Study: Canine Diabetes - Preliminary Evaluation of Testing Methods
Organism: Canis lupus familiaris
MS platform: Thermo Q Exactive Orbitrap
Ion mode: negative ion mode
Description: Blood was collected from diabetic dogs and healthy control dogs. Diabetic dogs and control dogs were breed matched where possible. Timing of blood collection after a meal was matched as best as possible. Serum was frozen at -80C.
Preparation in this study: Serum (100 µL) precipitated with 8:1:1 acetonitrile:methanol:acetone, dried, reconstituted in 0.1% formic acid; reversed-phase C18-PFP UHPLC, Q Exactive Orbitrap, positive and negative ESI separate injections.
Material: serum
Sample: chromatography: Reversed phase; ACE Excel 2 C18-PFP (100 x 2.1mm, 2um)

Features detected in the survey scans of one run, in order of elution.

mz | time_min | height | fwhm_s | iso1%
148.9547 | 0.86 | 1.3e5 | 4 | -
204.0988 | 0.86 | 1.3e5 | 3 | -
143.0462 | 0.86 | 1.3e5 | 4 | -
271.0090 | 0.86 | 1.3e5 | 2 | -
130.0147 | 0.86 | 1.3e5 | 18 | -
89.0112 | 0.86 | 1.2e5 | 8 | -
132.9675 | 0.86 | 8.9e4 | 5 | -
181.0716 | 0.86 | 8.4e4 | 3 | -
231.9552 | 0.86 | 7.8e4 | 4 | -
255.0350 | 0.86 | 7.6e4 | 2 | -
245.0060 | 0.86 | 7.4e4 | 2 | -
259.9859 | 0.86 | 7.4e4 | 3 | -
204.9796 | 0.86 | 7.1e4 | 6 | -
252.9068 | 0.86 | 5.9e4 | 8 | -
296.0990 | 0.86 | 5.1e4 | 3 | -
299.0283 | 0.86 | 5.1e4 | 3 | -
185.0568 | 0.86 | 4.3e4 | 5 | -
160.0249 | 0.86 | 4.3e4 | 11 | -
162.9120 | 0.86 | 4.0e4 | 7 | -
141.0306 | 0.86 | 3.4e4 | 14 | -
230.8990 | 0.86 | 3.2e4 | 6 | -
102.0276 | 0.86 | 3.1e4 | 10 | -
250.0431 | 0.86 | 3.0e4 | 5 | -
287.0521 | 0.88 | 2.1e5 | 4 | 13
431.1042 | 0.88 | 1.7e5 | 4 | -
233.0254 | 0.88 | 1.6e5 | 3 | -
159.0775 | 0.88 | 1.6e5 | 3 | -
401.0935 | 0.88 | 1.5e5 | 5 | -
387.1144 | 0.88 | 1.5e5 | 3 | -
127.0514 | 0.88 | 1.3e5 | 5 | -
357.1036 | 0.88 | 1.1e5 | 5 | -
208.9169 | 0.88 | 8.6e4 | 9 | -
146.0097 | 0.88 | 8.4e4 | 8 | -
235.0225 | 0.88 | 5.4e4 | 3 | -
279.0834 | 0.88 | 5.0e4 | 4 | -
311.0982 | 0.88 | 4.6e4 | 3 | -
145.0506 | 0.88 | 3.9e4 | 12 | -
341.1082 | 0.88 | 3.6e4 | 3 | -
138.0310 | 0.88 | 3.2e4 | 9 | -
177.0040 | 0.89 | 7.8e4 | 4 | -
424.9202 | 0.89 | 6.3e4 | 6 | -
92.0836 | 0.89 | 3.4e4 | 6 | -
214.0697 | 0.89 | 3.2e4 | 5 | -
238.8918 | 0.89 | 3.1e4 | 7 | -
133.0811 | 0.90 | 2.7e5 | 3 | -
160.0615 | 0.90 | 2.7e5 | 3 | -
198.0499 | 0.90 | 2.4e5 | 3 | -
364.0996 | 0.90 | 1.8e5 | 4 | -
188.0214 | 0.90 | 1.3e5 | 3 | -
296.0864 | 0.90 | 1.3e5 | 2 | -
386.0818 | 0.90 | 1.1e5 | 3 | -
150.0238 | 0.90 | 1.0e5 | 4 | -
134.0282 | 0.90 | 7.2e4 | 3 | -
259.0570 | 0.90 | 6.9e4 | 4 | -
367.0632 | 0.90 | 6.0e4 | 3 | -
267.0719 | 0.90 | 5.6e4 | 5 | -
74.0242 | 0.90 | 4.2e4 | 4 | -
198.9858 | 0.90 | 3.8e4 | 4 | -
313.0443 | 0.90 | 3.4e4 | 3 | -
243.0275 | 0.92 | 2.1e5 | 3 | -
141.0670 | 0.92 | 1.7e5 | 4 | -
224.0676 | 0.92 | 1.3e5 | 4 | -
112.0152 | 0.92 | 1.2e5 | 4 | -
152.9785 | 0.92 | 1.1e5 | 18 | -
181.0177 | 0.92 | 6.5e4 | 3 | -
246.0627 | 0.92 | 6.5e4 | 3 | -
136.9324 | 0.92 | 6.3e4 | 9 | -
253.0568 | 0.92 | 6.3e4 | 7 | -
176.0563 | 0.92 | 5.8e4 | 5 | -
154.0623 | 0.92 | 5.1e4 | 5 | -
172.9703 | 0.92 | 5.0e4 | 24 | -
160.9621 | 0.92 | 3.6e4 | 3 | -
112.0516 | 0.93 | 4.2e5 | 4 | -
291.0583 | 0.93 | 2.2e5 | 3 | -
290.0880 | 0.93 | 1.2e5 | 5 | 16
380.0836 | 0.93 | 1.1e5 | 5 | -
114.0310 | 0.93 | 1.1e5 | 3 | -
285.0143 | 0.93 | 1.1e5 | 3 | -
178.9775 | 0.93 | 9.4e4 | 5 | -
158.0337 | 0.93 | 8.5e4 | 3 | -
278.0994 | 0.93 | 8.3e4 | 3 | -
130.9986 | 0.93 | 8.2e4 | 5 | -
145.0982 | 0.93 | 7.7e4 | 3 | -
256.0915 | 0.93 | 7.7e4 | 3 | -
162.0410 | 0.93 | 7.5e4 | 3 | -
224.0804 | 0.93 | 7.3e4 | 3 | -
156.0415 | 0.93 | 6.4e4 | 2 | -
88.8998 | 0.93 | 5.7e4 | 8 | -
206.9726 | 0.93 | 5.3e4 | 3 | -
170.9912 | 0.93 | 5.3e4 | 4 | -
214.9806 | 0.93 | 5.0e4 | 4 | -
154.9743 | 0.93 | 4.9e4 | 5 | -
300.0813 | 0.93 | 4.8e4 | 3 | -
233.0516 | 0.93 | 4.7e4 | 6 | -
142.9986 | 0.94 | 3.8e5 | 4 | -
210.9827 | 0.94 | 3.3e5 | 3 | -
138.0561 | 0.94 | 1.5e5 | 3 | -
175.0247 | 0.94 | 1.5e5 | 4 | -
264.1087 | 0.94 | 1.4e5 | 3 | -
161.0091 | 0.94 | 1.3e5 | 6 | -
126.0310 | 0.94 | 9.0e4 | 5 | -
295.0306 | 0.94 | 7.8e4 | 2 | -
146.9935 | 0.94 | 4.4e4 | 3 | -
127.9990 | 0.94 | 3.6e4 | 13 | -
193.0352 | 0.96 | 3.9e5 | 5 | 7
258.0645 | 0.96 | 3.5e5 | 3 | -
99.0085 | 0.96 | 3.4e5 | 5 | -
501.1939 | 0.96 | 2.6e5 | 3 | -
311.0620 | 0.96 | 2.2e5 | 3 | -
263.0042 | 0.96 | 2.1e5 | 3 | -
348.0595 | 0.96 | 1.8e5 | 3 | -
362.0704 | 0.96 | 1.7e5 | 3 | -
111.0087 | 0.96 | 1.5e5 | 5 | -
219.0144 | 0.96 | 1.4e5 | 4 | -
293.0509 | 0.96 | 1.3e5 | 3 | -
274.0909 | 0.96 | 1.2e5 | 3 | -
368.0838 | 0.96 | 1.1e5 | 3 | -
305.0126 | 0.96 | 9.2e4 | 4 | -
280.1400 | 0.96 | 8.6e4 | 3 | -
468.0310 | 0.96 | 7.7e4 | 3 | -
452.0663 | 0.96 | 6.4e4 | 3 | -
368.1193 | 0.96 | 6.0e4 | 4 | -
264.0620 | 0.96 | 6.0e4 | 3 | -
277.9953 | 0.96 | 5.9e4 | 3 | -
237.0249 | 0.96 | 5.8e4 | 3 | -
247.0630 | 0.96 | 4.9e4 | 4 | -
292.0308 | 0.96 | 4.6e4 | 3 | -
323.1095 | 0.96 | 3.2e4 | 3 | -
155.0463 | 0.97 | 2.9e5 | 3 | -
241.0806 | 0.97 | 1.9e5 | 4 | -
151.0071 | 0.97 | 9.6e4 | 4 | -
125.0356 | 0.97 | 9.2e4 | 5 | -
231.0519 | 0.97 | 6.9e4 | 3 | -
217.0460 | 0.97 | 5.9e4 | 4 | -
263.0882 | 0.97 | 4.6e4 | 3 | -
254.9813 | 0.97 | 3.1e4 | 6 | -
307.0533 | 0.98 | 2.3e5 | 3 | 15
89.0094 | 0.98 | 1.8e5 | 24 | -
278.0630 | 0.98 | 1.6e5 | 4 | -
98.9488 | 0.98 | 1.4e5 | 10 | -
188.0023 | 0.98 | 1.1e5 | 3 | 23
285.0705 | 0.98 | 7.0e4 | 3 | -
100.9458 | 0.98 | 6.4e4 | 10 | -
170.0071 | 0.98 | 5.4e4 | 3 | -
303.0512 | 0.98 | 4.4e4 | 3 | -
196.0285 | 0.99 | 2.4e5 | 3 | -
188.0676 | 0.99 | 2.4e5 | 3 | -
280.1037 | 0.99 | 2.2e5 | 3 | -
187.0225 | 0.99 | 1.7e5 | 6 | -
145.0618 | 0.99 | 1.5e5 | 4 | -
253.0344 | 0.99 | 1.3e5 | 4 | -
182.0569 | 0.99 | 1.2e5 | 6 | -
231.0121 | 0.99 | 1.1e5 | 5 | -
176.9935 | 0.99 | 8.3e4 | 5 | -
370.0989 | 0.99 | 8.0e4 | 3 | -
145.0142 | 0.99 | 6.3e4 | 8 | -
248.9929 | 0.99 | 4.7e4 | 4 | -
155.0022 | 0.99 | 3.5e4 | 4 | -
326.9633 | 0.99 | 2.9e4 | 3 | -
197.8080 | 1.01 | 2.5e5 | 7 | -
195.8110 | 1.01 | 2.3e5 | 7 | -
199.8050 | 1.01 | 1.2e5 | 6 | -
135.9709 | 1.01 | 1.1e5 | 3 | -
183.0048 | 1.01 | 1.0e5 | 3 | -
155.8742 | 1.01 | 6.7e4 | 6 | -
180.8996 | 1.01 | 6.3e4 | 17 | -
139.0150 | 1.01 | 6.2e4 | 3 | -
381.1265 | 1.01 | 5.3e4 | 3 | -
275.0520 | 1.01 | 5.3e4 | 4 | -
269.1229 | 1.01 | 5.2e4 | 3 | -
217.0164 | 1.01 | 4.9e4 | 3 | -
154.0260 | 1.01 | 4.0e4 | 3 | -
157.8718 | 1.01 | 3.9e4 | 7 | -
237.1124 | 1.01 | 3.7e4 | 3 | -
201.0265 | 1.02 | 4.0e5 | 3 | -
118.0510 | 1.02 | 3.9e5 | 3 | -
158.0207 | 1.02 | 3.0e5 | 3 | -
291.0218 | 1.02 | 2.8e5 | 3 | -
115.0149 | 1.02 | 2.7e5 | 4 | -
84.9903 | 1.02 | 1.3e5 | 21 | -
231.9780 | 1.02 | 6.5e4 | 13 | -
258.9856 | 1.02 | 5.7e4 | 3 | -
112.0404 | 1.02 | 5.4e4 | 8 | -
210.0884 | 1.02 | 5.4e4 | 3 | -
394.0740 | 1.02 | 4.4e4 | 7 | -
112.9373 | 1.02 | 4.3e4 | 4 | -
231.9414 | 1.02 | 3.4e4 | 3 | -
136.9097 | 1.02 | 3.1e4 | 15 | -
199.0108 | 1.04 | 1.6e5 | 3 | -
204.9796 | 1.04 | 1.2e5 | 13 | -
190.0722 | 1.04 | 8.9e4 | 3 | -
174.0407 | 1.04 | 7.3e4 | 5 | -
190.9770 | 1.04 | 6.8e4 | 4 | -
253.0564 | 1.04 | 6.0e4 | 4 | -
196.9206 | 1.04 | 4.9e4 | 14 | -
171.0413 | 1.04 | 3.4e4 | 3 | -
126.0197 | 1.05 | 4.0e5 | 5 | -
257.8190 | 1.05 | 7.2e4 | 6 | -
255.8220 | 1.05 | 5.9e4 | 6 | -
176.9616 | 1.05 | 4.1e4 | 12 | -
